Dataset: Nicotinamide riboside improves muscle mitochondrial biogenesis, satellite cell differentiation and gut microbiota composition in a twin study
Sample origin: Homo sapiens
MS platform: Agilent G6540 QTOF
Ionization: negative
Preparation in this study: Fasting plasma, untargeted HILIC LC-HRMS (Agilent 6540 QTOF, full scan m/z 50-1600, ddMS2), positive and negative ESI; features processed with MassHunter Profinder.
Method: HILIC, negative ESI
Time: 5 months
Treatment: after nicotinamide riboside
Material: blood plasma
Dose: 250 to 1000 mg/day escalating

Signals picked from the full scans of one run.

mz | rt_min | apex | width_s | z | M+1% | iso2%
853.006 | 12.11 | 8.8e2 | 10 | - | - | -
590.992 | 12.11 | 7.8e2 | 5 | - | - | -
921.014 | 12.12 | 8.5e2 | 16 | - | - | -
741.010 | 12.12 | 8.0e2 | 14 | - | - | -
581.003 | 12.13 | 1.1e3 | 12 | - | - | -
348.999 | 12.13 | 1.1e3 | 7 | - | - | -
679.004 | 12.13 | 1.0e3 | 21 | - | - | -
819.007 | 12.13 | 1.0e3 | 57 | - | - | -
740.995 | 12.13 | 9.8e2 | 9 | - | - | -
370.999 | 12.13 | 9.6e2 | 10 | - | - | -
272.996 | 12.13 | 7.8e2 | 10 | - | - | -
528.997 | 12.14 | 1.1e3 | 21 | - | - | -
492.992 | 12.14 | 9.2e2 | 7 | - | - | -
671.000 | 12.14 | 8.7e2 | 20 | - | - | -
791.011 | 12.14 | 8.5e2 | 9 | - | - | -
861.007 | 12.14 | 8.3e2 | 35 | - | - | -
771.009 | 12.14 | 8.0e2 | 10 | - | - | -
634.998 | 12.15 | 1.0e3 | 21 | - | - | -
348.993 | 12.15 | 1.0e3 | 15 | - | - | -
284.997 | 12.15 | 9.3e2 | 25 | - | - | -
717.002 | 12.15 | 9.3e2 | 29 | - | - | -
286.985 | 12.15 | 8.8e2 | 7 | - | - | -
378.992 | 12.15 | 7.7e2 | 4 | - | - | -
392.994 | 12.16 | 1.1e3 | 6 | - | - | -
444.990 | 12.16 | 9.7e2 | 3 | - | - | -
322.993 | 12.16 | 9.4e2 | 6 | - | - | -
446.995 | 12.16 | 8.5e2 | 9 | - | - | -
869.000 | 12.16 | 7.9e2 | 6 | - | - | -
246.984 | 12.17 | 9.6e2 | 9 | - | - | -
695.009 | 12.17 | 9.2e2 | 7 | - | - | -
909.009 | 12.17 | 8.5e2 | 10 | - | - | -
825.001 | 12.17 | 8.5e2 | 11 | - | - | -
1027.010 | 12.17 | 7.8e2 | 11 | - | - | -
629.005 | 12.18 | 1.1e3 | 20 | - | - | -
765.009 | 12.18 | 9.4e2 | 20 | - | - | -
652.994 | 12.19 | 1.0e3 | 6 | - | - | -
520.990 | 12.19 | 9.5e2 | 7 | - | - | -
708.997 | 12.19 | 9.3e2 | 7 | - | - | -
804.997 | 12.19 | 9.1e2 | 18 | - | - | -
380.991 | 12.19 | 9.1e2 | 13 | - | - | -
789.007 | 12.19 | 8.4e2 | 8 | - | - | -
917.008 | 12.19 | 7.5e2 | 12 | - | - | -
570.997 | 12.20 | 1.1e3 | 17 | - | - | -
278.989 | 12.20 | 1.1e3 | 13 | - | - | -
574.995 | 12.20 | 9.8e2 | 14 | - | - | -
883.009 | 12.20 | 8.7e2 | 35 | - | - | -
342.999 | 12.20 | 8.6e2 | 7 | - | - | -
801.000 | 12.20 | 8.6e2 | 17 | - | - | -
886.997 | 12.20 | 7.8e2 | 9 | - | - | -
961.008 | 12.21 | 7.9e2 | 4 | - | - | -
861.006 | 12.21 | 7.8e2 | 5 | - | - | -
1033.986 | 12.21 | 7.6e2 | 8 | - | - | -
442.996 | 12.23 | 1.1e3 | 12 | - | - | -
366.990 | 12.23 | 1.0e3 | 9 | - | - | -
829.005 | 12.23 | 9.0e2 | 31 | - | - | -
424.993 | 12.23 | 8.9e2 | 4 | - | - | -
599.003 | 12.23 | 8.7e2 | 7 | - | - | -
273.000 | 12.23 | 8.6e2 | 7 | - | - | -
564.993 | 12.24 | 1.2e3 | 9 | - | - | -
680.998 | 12.24 | 1.1e3 | 17 | - | - | -
403.000 | 12.24 | 9.9e2 | 6 | - | - | -
360.991 | 12.24 | 9.4e2 | 21 | - | - | -
544.997 | 12.24 | 9.2e2 | 11 | - | - | -
578.994 | 12.25 | 1.1e3 | 5 | - | - | -
306.997 | 12.25 | 1.1e3 | 10 | - | - | -
516.992 | 12.25 | 1.0e3 | 6 | - | - | -
286.995 | 12.25 | 8.0e2 | 5 | - | - | -
937.010 | 12.25 | 7.8e2 | 26 | - | - | -
901.007 | 12.25 | 7.6e2 | 42 | - | - | -
606.999 | 12.26 | 1.2e3 | 26 | - | - | -
466.992 | 12.26 | 1.1e3 | 4 | - | - | -
641.001 | 12.26 | 9.7e2 | 49 | - | - | -
556.995 | 12.26 | 9.5e2 | 12 | - | - | -
589.004 | 12.26 | 9.1e2 | 5 | - | - | -
476.988 | 12.26 | 8.7e2 | 4 | - | - | -
731.003 | 12.26 | 8.6e2 | 14 | - | - | -
803.006 | 12.26 | 8.3e2 | 15 | - | - | -
1009.010 | 12.26 | 7.7e2 | 6 | - | - | -
611.005 | 12.27 | 1.1e3 | 4 | - | - | -
605.000 | 12.27 | 1.0e3 | 9 | - | - | -
777.010 | 12.27 | 9.1e2 | 15 | - | - | -
292.991 | 12.27 | 8.8e2 | 8 | - | - | -
711.006 | 12.28 | 1.1e3 | 7 | - | - | -
521.001 | 12.28 | 1.1e3 | 8 | - | - | -
280.983 | 12.28 | 1.1e3 | 6 | - | - | -
382.993 | 12.28 | 9.1e2 | 4 | - | - | -
621.004 | 12.28 | 8.6e2 | 14 | - | - | -
1083.012 | 12.28 | 7.7e2 | 17 | - | - | -
807.004 | 12.29 | 1.0e3 | 32 | - | - | -
524.991 | 12.29 | 9.8e2 | 4 | - | - | -
851.003 | 12.29 | 9.7e2 | 6 | - | - | -
821.009 | 12.29 | 8.2e2 | 9 | - | - | -
492.997 | 12.30 | 1.1e3 | 15 | - | - | -
404.992 | 12.30 | 1.0e3 | 18 | - | - | -
437.002 | 12.30 | 9.8e2 | 7 | - | - | -
281.004 | 12.30 | 8.7e2 | 10 | - | - | -
1035.003 | 12.30 | 7.6e2 | 39 | - | - | -
777.003 | 12.30 | 7.5e2 | 4 | - | - | -
622.999 | 12.31 | 1.1e3 | 51 | - | - | -
236.980 | 12.31 | 1.0e3 | 21 | - | - | -
844.998 | 12.31 | 9.9e2 | 13 | - | - | -
336.994 | 12.31 | 9.2e2 | 6 | - | - | -
853.015 | 12.31 | 8.8e2 | 17 | - | - | -
354.994 | 12.32 | 1.2e3 | 20 | - | - | -
328.991 | 12.32 | 9.6e2 | 7 | - | - | -
841.014 | 12.32 | 9.5e2 | 5 | - | - | -
487.000 | 12.32 | 9.3e2 | 5 | - | - | -
997.009 | 12.32 | 7.7e2 | 37 | - | - | -
298.992 | 12.33 | 1.0e3 | 5 | - | - | -
694.991 | 12.33 | 9.1e2 | 5 | - | - | -
720.995 | 12.33 | 8.6e2 | 13 | - | - | -
797.010 | 12.33 | 7.6e2 | 5 | - | - | -
384.994 | 12.34 | 1.2e3 | 17 | - | - | -
360.995 | 12.34 | 9.3e2 | 6 | - | - | -
749.000 | 12.34 | 8.9e2 | 10 | - | - | -
298.997 | 12.34 | 8.8e2 | 15 | - | - | -
775.000 | 12.34 | 7.8e2 | 6 | - | - | -
456.995 | 12.35 | 1.1e3 | 10 | - | - | -
616.998 | 12.35 | 1.1e3 | 17 | - | - | -
567.001 | 12.36 | 1.1e3 | 7 | - | - | -
591.001 | 12.36 | 1.1e3 | 6 | - | - | -
539.001 | 12.36 | 9.3e2 | 14 | - | - | -
899.014 | 12.36 | 8.5e2 | 13 | - | - | -
768.998 | 12.36 | 7.6e2 | 6 | - | - | -
779.013 | 12.39 | 1.1e3 | 5 | - | - | -
416.994 | 12.40 | 1.0e3 | 6 | - | - | -
588.994 | 12.40 | 9.6e2 | 20 | - | - | -
691.009 | 12.40 | 9.0e2 | 13 | - | - | -
865.009 | 12.40 | 8.0e2 | 9 | - | - | -
971.008 | 12.40 | 7.4e2 | 44 | - | - | -
382.999 | 12.41 | 1.0e3 | 9 | - | - | -
342.993 | 12.42 | 1.1e3 | 10 | - | - | -
538.995 | 12.42 | 9.9e2 | 6 | - | - | -
723.006 | 12.44 | 9.0e2 | 27 | - | - | -
288.994 | 12.44 | 8.7e2 | 8 | - | - | -
839.015 | 12.44 | 7.9e2 | 6 | - | - | -
889.013 | 12.45 | 8.4e2 | 17 | - | - | -
